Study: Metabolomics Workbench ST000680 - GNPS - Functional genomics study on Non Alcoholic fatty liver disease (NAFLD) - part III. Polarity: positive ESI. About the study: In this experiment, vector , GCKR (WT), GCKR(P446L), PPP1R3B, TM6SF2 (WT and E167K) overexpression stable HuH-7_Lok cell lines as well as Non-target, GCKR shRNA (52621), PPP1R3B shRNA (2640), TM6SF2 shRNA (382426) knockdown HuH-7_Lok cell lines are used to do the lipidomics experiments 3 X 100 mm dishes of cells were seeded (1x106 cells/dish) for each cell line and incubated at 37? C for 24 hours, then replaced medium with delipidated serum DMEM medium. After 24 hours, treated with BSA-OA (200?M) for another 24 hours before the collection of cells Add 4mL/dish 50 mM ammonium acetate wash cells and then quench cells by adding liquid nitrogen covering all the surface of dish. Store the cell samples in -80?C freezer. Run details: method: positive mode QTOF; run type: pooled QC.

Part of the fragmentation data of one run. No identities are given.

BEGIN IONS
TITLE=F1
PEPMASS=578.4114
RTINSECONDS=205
174.1320 1
184.0697 7
279.1534 1
301.1414 1
355.0711 3
406.3636 3
406.3835 2
414.2586 1
419.3835 4
436.3392 2
447.3593 1
478.3922 3
543.4843 4
560.4109 4
560.4745 36
561.3542 2
561.3727 3
578.4193 100
END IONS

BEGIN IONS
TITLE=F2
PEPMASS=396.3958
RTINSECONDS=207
59.0626 85
93.0745 4
102.1300 5
118.0875 16
118.1222 13
123.1185 6
295.1776 8
295.1948 21
351.3395 7
355.2400 7
361.3452 4
378.3478 16
378.3729 7
379.2918 5
379.3118 20
379.3545 7
396.3908 100
END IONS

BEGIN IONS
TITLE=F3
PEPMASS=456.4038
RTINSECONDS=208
249.1682 11
281.2460 7
295.1875 9
337.2401 7
344.9430 10
361.3513 8
389.3495 6
407.3482 16
407.3664 7
414.2598 7
415.2723 100
421.3596 18
421.4063 10
439.2618 8
439.3354 7
439.3626 17
439.3844 6
439.4074 9
END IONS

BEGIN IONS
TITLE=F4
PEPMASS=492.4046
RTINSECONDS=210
102.1279 100
149.0213 5
391.2898 5
475.2740 4
475.2986 4
475.3164 5
492.4073 85
END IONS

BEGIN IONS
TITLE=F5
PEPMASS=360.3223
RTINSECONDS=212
88.1130 3
105.0318 8
163.0748 63
214.9529 3
293.2785 3
301.1383 24
319.1443 2
319.2630 4
325.1175 6
325.1608 2
325.2066 3
325.2374 3
325.3146 6
325.3326 2
343.1532 14
343.2575 8
343.2823 5
360.3252 100
END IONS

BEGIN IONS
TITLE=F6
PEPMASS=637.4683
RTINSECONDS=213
59.0614 2
89.0600 2
133.0853 3
177.1094 2
221.1428 2
393.0760 2
393.0950 1
449.1458 2
502.7975 2
525.1639 5
525.1871 3
525.9988 3
577.4173 7
581.2447 22
596.4362 2
601.4249 3
628.9492 11
637.4664 100
END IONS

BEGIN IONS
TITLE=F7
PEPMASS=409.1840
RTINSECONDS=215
71.0867 4
113.1312 4
116.0523 4
149.0224 90
150.0262 41
167.0334 15
168.0374 7
172.1141 26
204.0876 7
262.1490 4
279.1615 7
280.1628 11
391.2823 7
392.2885 100
409.1831 19
END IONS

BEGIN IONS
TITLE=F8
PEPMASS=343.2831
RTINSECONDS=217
101.0244 8
119.0317 5
163.0762 14
256.1667 7
298.3031 4
301.1366 15
302.1442 100
325.2208 4
326.3130 3
343.2792 18
END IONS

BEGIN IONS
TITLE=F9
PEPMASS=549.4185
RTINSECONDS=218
89.0607 2
133.0845 5
177.1110 3
221.1387 1
280.2449 2
317.1034 4
353.2242 1
406.2498 2
414.7647 2
489.2497 11
490.2455 2
531.4359 3
532.1455 2
532.2806 3
532.4457 4
540.9028 27
547.6735 3
549.4155 100
END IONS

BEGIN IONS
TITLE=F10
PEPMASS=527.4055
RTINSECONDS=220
59.0630 3
89.0613 6
133.0883 3
177.1122 4
199.1275 2
221.1330 2
243.1471 2
326.9608 2
341.3332 6
371.2220 3
384.2267 2
392.7504 5
416.0433 2
432.0782 4
510.3878 2
518.8915 40
518.9515 3
527.4037 100
END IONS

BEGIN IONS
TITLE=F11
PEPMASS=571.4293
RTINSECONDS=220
88.1135 1
89.0574 1
89.0647 4
133.0864 7
177.1107 9
221.1351 3
265.1644 1
341.3333 1
353.2309 4
413.2695 15
415.0293 9
451.3149 4
500.4514 6
504.4504 4
536.4904 8
554.3889 1
562.9122 16
571.4293 100
END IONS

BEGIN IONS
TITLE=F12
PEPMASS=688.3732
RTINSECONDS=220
149.0219 21
150.0235 11
227.1275 10
279.1569 12
280.1652 12
391.2944 11
392.2924 32
393.2954 27
431.2278 22
551.2676 14
551.2841 60
551.3089 11
653.1235 10
671.3141 12
671.3395 50
671.3804 15
671.5010 20
688.3730 100
END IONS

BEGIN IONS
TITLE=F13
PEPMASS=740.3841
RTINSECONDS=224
59.0648 6
88.1140 54
113.0969 6
348.3221 14
350.3461 100
413.2607 26
413.2779 27
414.2613 41
414.2706 20
414.2810 19
462.3164 16
522.2604 15
611.4905 19
680.3153 9
699.2191 15
705.5482 15
723.3925 5
723.4570 41
END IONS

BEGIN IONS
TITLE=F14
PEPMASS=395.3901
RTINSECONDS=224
59.0619 5
107.0825 4
117.1009 13
150.0235 10
152.0338 5
153.1243 2
261.0448 10
363.2930 4
377.1166 8
395.3911 100
END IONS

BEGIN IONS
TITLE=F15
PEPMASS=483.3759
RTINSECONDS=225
59.0626 5
88.1182 2
89.0607 2
133.0843 3
133.0921 2
177.1140 3
221.1419 3
239.1499 2
340.2037 7
348.7279 3
365.2986 2
385.3689 2
447.4344 2
448.3939 5
466.3445 4
466.4026 3
474.8628 41
483.3750 100
END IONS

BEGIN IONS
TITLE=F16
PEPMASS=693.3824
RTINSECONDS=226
59.0611 3
184.0662 1
301.1384 7
302.1474 9
303.1452 4
413.2550 4
413.2729 10
414.2668 24
415.2649 10
415.2809 8
415.3078 1
629.4683 1
633.3323 1
635.3728 1
675.4807 1
676.2495 1
693.3801 100
END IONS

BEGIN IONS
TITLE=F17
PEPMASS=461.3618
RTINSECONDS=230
71.0616 12
89.0586 5
133.0858 6
318.2048 11
318.2181 5
383.3298 2
412.3533 7
415.2597 10
419.3438 10
444.3307 12
444.3556 7
452.8461 29
452.8834 2
459.2741 7
461.3685 100
END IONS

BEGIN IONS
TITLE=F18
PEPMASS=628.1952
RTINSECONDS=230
207.0317 7
223.0632 26
241.0741 4
266.9991 19
281.0513 20
297.0823 9
341.0186 19
355.0706 90
371.1019 100
429.0898 18
445.1209 30
593.1580 9
611.1689 8
628.1953 63
END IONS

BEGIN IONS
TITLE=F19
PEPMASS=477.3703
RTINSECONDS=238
59.0621 27
117.0137 6
147.0203 7
165.0295 9
183.0380 15
197.0766 6
229.0002 36
326.9694 5
331.0913 11
379.0894 5
379.1141 6
391.3069 5
417.1599 6
417.1837 8
417.3497 5
417.3958 5
435.1690 100
460.2792 18
END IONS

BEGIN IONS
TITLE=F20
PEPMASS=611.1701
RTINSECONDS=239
171.0838 13
223.0585 12
281.0516 14
301.1577 9
341.0215 27
355.0673 35
371.1035 100
416.0301 7
445.1186 10
465.3329 21
517.2322 7
517.2598 22
534.9577 11
548.9780 20
551.2704 15
576.4608 44
593.5342 16
594.4905 16
END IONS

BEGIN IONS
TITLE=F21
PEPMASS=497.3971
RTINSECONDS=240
59.0633 21
88.1154 2
184.0825 3
261.0483 3
377.1311 7
413.2629 3
415.2723 24
437.2969 9
437.3353 7
462.3834 4
497.3972 100
END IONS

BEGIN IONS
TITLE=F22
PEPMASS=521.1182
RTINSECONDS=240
223.0610 22
281.0457 37
342.0354 27
460.9323 96
504.3054 100
END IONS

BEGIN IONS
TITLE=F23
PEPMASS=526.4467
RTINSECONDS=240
59.0653 3
88.1120 37
125.0981 1
326.9770 29
341.0142 13
415.0208 12
415.0516 17
419.0633 2
431.0738 19
431.3684 3
459.3760 8
477.3946 8
491.0902 31
491.4040 8
491.4134 13
509.4270 5
509.4477 3
526.4482 100
END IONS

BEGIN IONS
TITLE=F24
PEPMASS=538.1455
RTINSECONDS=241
191.0006 7
207.0313 37
223.0636 67
265.0146 7
281.0515 100
297.0823 23
299.0650 16
340.9985 4
431.0841 3
480.2575 3
503.1007 9
521.1217 48
521.4754 4
538.1495 63
END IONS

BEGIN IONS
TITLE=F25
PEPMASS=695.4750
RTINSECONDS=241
59.0643 4
163.1057 4
219.1744 91
242.1203 7
404.2146 3
460.2708 3
460.2990 4
566.3382 3
579.5366 6
580.5410 58
622.3795 5
678.4534 45
695.4747 100
END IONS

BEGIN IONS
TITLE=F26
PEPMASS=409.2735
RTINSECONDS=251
71.0889 3
113.1337 4
149.0226 86
150.0264 42
167.0336 15
168.0373 7
262.1512 4
279.1596 7
280.1644 9
391.2807 3
391.3556 3
392.2891 100
409.2755 29
END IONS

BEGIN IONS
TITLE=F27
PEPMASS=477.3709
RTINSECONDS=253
59.0621 25
87.0931 1
149.0193 2
161.0986 3
364.3277 1
376.3127 2
417.1825 2
417.2937 3
435.1635 1
436.3106 3
459.3573 1
459.4187 3
460.1911 1
460.2941 2
477.3697 100
END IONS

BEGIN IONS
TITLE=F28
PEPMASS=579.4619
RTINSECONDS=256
301.1384 100
543.4777 4
561.4924 4
562.4889 14
579.4582 61
END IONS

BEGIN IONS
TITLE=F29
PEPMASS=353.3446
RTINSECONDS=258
71.0882 3
74.0977 62
95.0896 10
127.0796 8
183.1066 14
210.1250 5
321.2823 26
353.3394 100
END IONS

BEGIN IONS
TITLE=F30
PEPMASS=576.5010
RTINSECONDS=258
279.2314 60
375.3225 5
447.3501 5
523.4456 6
541.4703 14
559.4721 100
576.4974 92
END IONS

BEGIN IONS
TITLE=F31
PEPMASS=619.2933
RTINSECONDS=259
59.0639 1
339.2510 1
417.2209 2
559.0115 1
559.0845 5
559.1266 2
563.2560 1
589.2717 9
619.2967 100
END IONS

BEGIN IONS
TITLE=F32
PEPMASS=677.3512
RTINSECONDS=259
59.0604 4
101.1056 2
184.0759 6
285.1275 1
287.1354 2
319.2023 2
399.3193 3
579.5309 1
616.1648 4
617.1660 9
617.1956 6
617.3811 2
617.4425 11
619.4217 10
677.3500 100
END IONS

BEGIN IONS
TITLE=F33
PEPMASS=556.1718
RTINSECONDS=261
177.1009 7
207.0305 20
223.0641 55
225.0527 16
266.9995 12
281.0518 45
297.0748 44
297.0857 17
299.0800 18
301.1458 9
355.0717 63
371.1023 100
521.4334 16
539.2760 25
539.4842 8
END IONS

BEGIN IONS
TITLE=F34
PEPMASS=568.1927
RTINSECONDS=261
147.0656 16
237.0711 12
237.0838 10
266.9926 9
281.0520 82
281.0669 22
341.0167 35
355.0557 10
355.0689 43
371.1023 100
371.1256 16
399.3230 11
400.9945 40
503.1016 18
515.4479 18
519.1262 40
519.1479 43
568.1889 79
END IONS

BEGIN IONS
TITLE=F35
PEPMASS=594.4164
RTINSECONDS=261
119.0877 27
279.2290 9
439.2854 7
443.3208 5
457.2964 11
476.2248 7
487.0505 5
523.4704 7
541.4451 8
541.4613 18
559.4814 18
577.3908 100
577.4831 23
594.4217 79
END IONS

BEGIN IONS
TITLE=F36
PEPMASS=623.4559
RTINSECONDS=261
59.0614 3
233.0085 3
578.3945 2
606.3344 11
623.4635 100
END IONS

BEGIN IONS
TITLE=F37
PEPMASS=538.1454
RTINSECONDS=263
207.0316 42
223.0635 96
281.0501 100
297.0848 12
299.0625 17
503.1077 10
521.1182 50
538.1456 50
END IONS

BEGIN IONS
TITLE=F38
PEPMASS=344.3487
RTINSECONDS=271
98.9842 6
215.0238 4
250.9967 9
251.0515 4
303.1513 8
327.0081 16
327.0788 100
327.1853 4
327.2121 4
344.3498 78
END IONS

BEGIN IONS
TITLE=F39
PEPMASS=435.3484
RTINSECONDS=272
88.1131 5
149.1343 3
153.0591 5
291.2787 4
295.1796 4
305.2265 3
309.2091 5
323.2100 6
337.2397 8
365.2756 3
375.3068 6
417.1654 5
417.3379 7
417.3779 8
417.3891 4
418.1630 74
418.3568 5
435.3441 100
END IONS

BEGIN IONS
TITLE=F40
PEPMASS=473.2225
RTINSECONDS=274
147.0199 9
165.0306 4
229.0023 4
305.0341 4
361.0966 10
417.1602 100
473.2227 52
END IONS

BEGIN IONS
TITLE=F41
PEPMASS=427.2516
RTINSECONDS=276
88.1155 10
88.1206 2
105.0314 5
111.0465 1
129.0547 1
164.9189 4
164.9859 14
178.9983 26
179.0112 3
247.0547 7
247.0728 2
261.0775 24
374.3405 6
383.0333 6
392.3598 6
427.2488 100
END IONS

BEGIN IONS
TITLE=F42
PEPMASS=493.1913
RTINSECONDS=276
59.0607 1
102.1285 11
103.1328 2
129.0047 4
131.0869 1
159.0788 7
171.0145 1
223.0502 20
241.0649 6
279.1132 5
282.0746 4
287.0237 3
398.0627 2
433.1426 8
437.1229 4
475.3959 2
476.3203 2
493.1890 100
END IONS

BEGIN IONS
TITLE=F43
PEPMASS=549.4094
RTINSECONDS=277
119.0835 9
133.1000 5
165.1029 15
223.1396 7
253.1846 6
277.1949 6
283.1982 6
309.1806 6
317.1058 16
317.1198 8
361.2548 5
413.2895 7
489.2239 39
489.2446 25
489.2718 45
532.2612 22
532.4183 31
549.4047 100
END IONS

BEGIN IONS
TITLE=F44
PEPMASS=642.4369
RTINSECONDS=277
119.0845 16
385.2942 7
487.3378 4
505.3451 6
505.3671 4
625.3236 11
625.4073 100
642.4382 60
END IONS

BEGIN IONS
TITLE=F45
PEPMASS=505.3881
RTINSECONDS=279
73.0335 7
83.0874 4
165.0987 5
221.1489 6
239.2373 13
277.1801 27
291.2308 42
333.2449 30
347.2456 15
399.3683 41
400.9649 8
403.3595 25
417.3733 100
445.3627 17
445.3785 47
445.4036 43
470.3662 35
END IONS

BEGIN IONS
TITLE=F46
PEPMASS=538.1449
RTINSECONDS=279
147.0644 6
207.0332 23
223.0635 54
265.0182 3
281.0521 92
297.0803 13
299.0623 11
326.9641 4
341.0211 3
400.9826 13
415.0331 6
415.0544 4
503.1093 31
521.1192 100
538.1484 53
END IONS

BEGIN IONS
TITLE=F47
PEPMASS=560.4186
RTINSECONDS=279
88.1135 14
165.0914 5
383.3254 13
493.3709 3
525.4045 33
525.4571 6
542.4601 3
543.4122 6
560.4233 100
END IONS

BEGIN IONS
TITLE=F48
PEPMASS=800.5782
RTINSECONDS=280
184.0725 20
782.5698 100
800.5801 83
END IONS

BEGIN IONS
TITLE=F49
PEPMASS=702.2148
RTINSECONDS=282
207.0317 4
223.0627 16
266.9980 12
281.0513 18
297.0828 11
315.0912 3
341.0167 29
355.0703 64
371.1017 65
429.0896 47
445.1212 46
463.1331 3
519.1392 4
643.2893 3
644.2977 4
667.1736 17
685.1927 2
702.2144 100
END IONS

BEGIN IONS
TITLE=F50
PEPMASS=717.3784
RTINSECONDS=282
97.0764 26
97.1112 1
184.0731 31
621.3149 6
622.2933 3
717.3726 100
END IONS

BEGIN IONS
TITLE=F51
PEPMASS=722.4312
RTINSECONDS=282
102.1276 25
509.1843 7
565.2462 4
621.3102 82
722.4260 100
END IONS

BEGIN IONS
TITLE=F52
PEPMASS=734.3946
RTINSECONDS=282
114.0915 3
509.2025 5
621.3098 100
734.3936 77
END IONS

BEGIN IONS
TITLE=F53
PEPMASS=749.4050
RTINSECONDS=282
87.0563 12
129.1013 55
129.1346 2
184.0726 8
621.2962 9
621.3275 4
622.3256 3
643.2911 14
731.5054 2
749.4084 100
END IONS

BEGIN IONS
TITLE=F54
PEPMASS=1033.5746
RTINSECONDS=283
413.2654 38
643.2909 68
1033.5663 100
END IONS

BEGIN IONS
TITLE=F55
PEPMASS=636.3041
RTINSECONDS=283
335.1691 18
509.1794 39
509.2110 7
565.2537 8
565.2763 4
619.3100 31
621.2750 8
621.3082 100
621.3329 35
636.3134 29
END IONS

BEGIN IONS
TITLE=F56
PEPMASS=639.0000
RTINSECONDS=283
223.0522 7
271.2055 4
279.1145 6
335.1779 7
336.1816 4
453.1238 10
454.1281 6
509.1870 32
510.1897 24
565.2486 19
566.2530 23
621.3110 55
622.3154 100
END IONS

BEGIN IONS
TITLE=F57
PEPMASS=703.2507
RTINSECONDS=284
223.0635 29
266.9999 18
267.9987 13
281.0514 27
282.0508 23
297.0811 19
341.0197 39
342.0187 39
355.0710 78
356.0717 86
371.1026 75
372.1027 100
429.0902 45
430.0906 86
445.1214 48
446.1231 83
643.2936 13
668.1752 44
END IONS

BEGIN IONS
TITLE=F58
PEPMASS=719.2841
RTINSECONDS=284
99.0930 1
124.9976 1
184.0723 17
325.0999 1
335.0748 1
367.0943 1
391.1358 1
453.1075 1
465.3418 1
547.1454 1
659.2434 2
659.2798 2
701.5436 2
701.5856 1
717.2173 1
719.2781 100
END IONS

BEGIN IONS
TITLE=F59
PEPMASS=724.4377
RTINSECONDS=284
102.1284 8
103.1306 2
104.0717 1
453.1308 1
510.1841 1
511.1811 2
567.2540 2
621.3093 5
622.3196 10
623.3173 41
683.2363 14
724.4276 100
END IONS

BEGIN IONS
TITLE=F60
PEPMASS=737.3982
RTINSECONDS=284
116.1442 63
117.1018 26
117.1499 14
579.5278 4
621.3081 18
622.3113 12
643.2888 29
677.2947 10
719.2625 2
719.2858 32
719.3357 8
737.4042 100
END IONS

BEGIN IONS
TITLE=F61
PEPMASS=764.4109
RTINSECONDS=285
143.1171 4
143.1546 16
144.1150 4
144.1545 6
509.1862 12
565.2458 13
579.5325 6
621.3111 100
623.5138 5
663.3229 21
704.3086 9
END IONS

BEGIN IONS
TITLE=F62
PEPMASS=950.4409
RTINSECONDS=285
509.1932 8
565.2553 9
621.3125 100
638.3350 29
945.4291 3
950.4356 67
END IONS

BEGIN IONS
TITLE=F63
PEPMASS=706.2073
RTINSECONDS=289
343.0145 7
356.0682 6
357.0702 17
358.0726 7
359.0675 6
371.1001 6
372.1005 7
373.1005 17
374.0997 7
375.0992 9
431.0894 11
432.0907 7
433.0849 10
447.1183 13
448.1172 7
449.1179 12
671.1714 13
706.2142 100
END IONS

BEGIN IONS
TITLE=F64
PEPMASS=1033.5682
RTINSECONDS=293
413.2663 44
643.2921 70
1033.5719 100
END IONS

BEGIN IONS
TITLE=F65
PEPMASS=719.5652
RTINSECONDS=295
184.0731 21
301.1397 19
441.2989 60
465.3474 10
701.5731 5
719.5686 100
END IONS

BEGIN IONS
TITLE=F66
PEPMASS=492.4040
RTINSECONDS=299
59.0622 5
101.1095 5
102.1290 63
149.0210 2
391.2864 7
419.2316 3
475.3056 13
492.4082 100
END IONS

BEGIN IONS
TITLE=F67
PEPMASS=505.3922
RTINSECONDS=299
59.0623 7
165.0973 5
307.2861 6
376.2105 10
376.2353 9
392.2899 5
417.3769 10
445.3452 8
445.3735 100
463.3833 15
469.4064 10
470.3640 13
487.3817 10
487.4627 5
488.3354 48
488.3555 28
489.0471 5
496.8767 9
END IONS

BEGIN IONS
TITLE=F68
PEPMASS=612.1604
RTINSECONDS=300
207.0336 27
223.0623 13
248.9910 10
267.0070 10
281.0528 88
297.0839 76
299.0605 14
355.0751 100
371.1025 73
433.3913 8
457.0151 8
485.3802 5
505.0634 5
505.1157 8
571.2960 14
571.3179 10
595.1281 22
595.1428 21
END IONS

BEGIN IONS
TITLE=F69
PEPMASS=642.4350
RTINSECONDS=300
105.0697 9
505.3580 5
601.4607 5
625.3148 13
625.4039 100
END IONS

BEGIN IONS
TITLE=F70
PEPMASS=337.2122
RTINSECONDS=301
59.0629 100
337.2122 72
END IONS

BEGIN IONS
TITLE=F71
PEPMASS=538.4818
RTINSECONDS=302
85.0291 3
207.0263 2
207.0388 2
221.0859 2
223.0657 4
267.0007 5
281.0525 14
341.0060 3
341.0245 5
355.0660 19
371.1046 7
377.1308 1
429.0924 9
503.1206 2
520.4983 4
521.4053 1
521.4844 5
538.4841 100
END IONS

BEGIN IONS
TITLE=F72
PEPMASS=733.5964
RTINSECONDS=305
184.0718 21
675.5452 100
733.5963 19
END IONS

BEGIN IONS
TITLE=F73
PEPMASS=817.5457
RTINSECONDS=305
163.1095 6
219.1719 12
364.1938 2
526.2848 3
576.2761 16
632.3367 20
638.4603 4
688.3931 55
697.5166 6
697.5462 2
713.4865 4
744.4583 20
757.5099 3
757.5521 5
757.5927 3
759.5637 3
800.5320 6
817.5515 100
END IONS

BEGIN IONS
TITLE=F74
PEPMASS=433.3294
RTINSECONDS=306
57.0710 4
71.0871 10
85.1035 11
99.1246 1
119.0850 2
127.1492 8
141.1650 8
149.0208 25
275.1630 9
289.1798 5
293.1555 4
293.1785 3
307.1958 4
307.2045 2
416.2373 3
416.2665 5
433.3351 100
END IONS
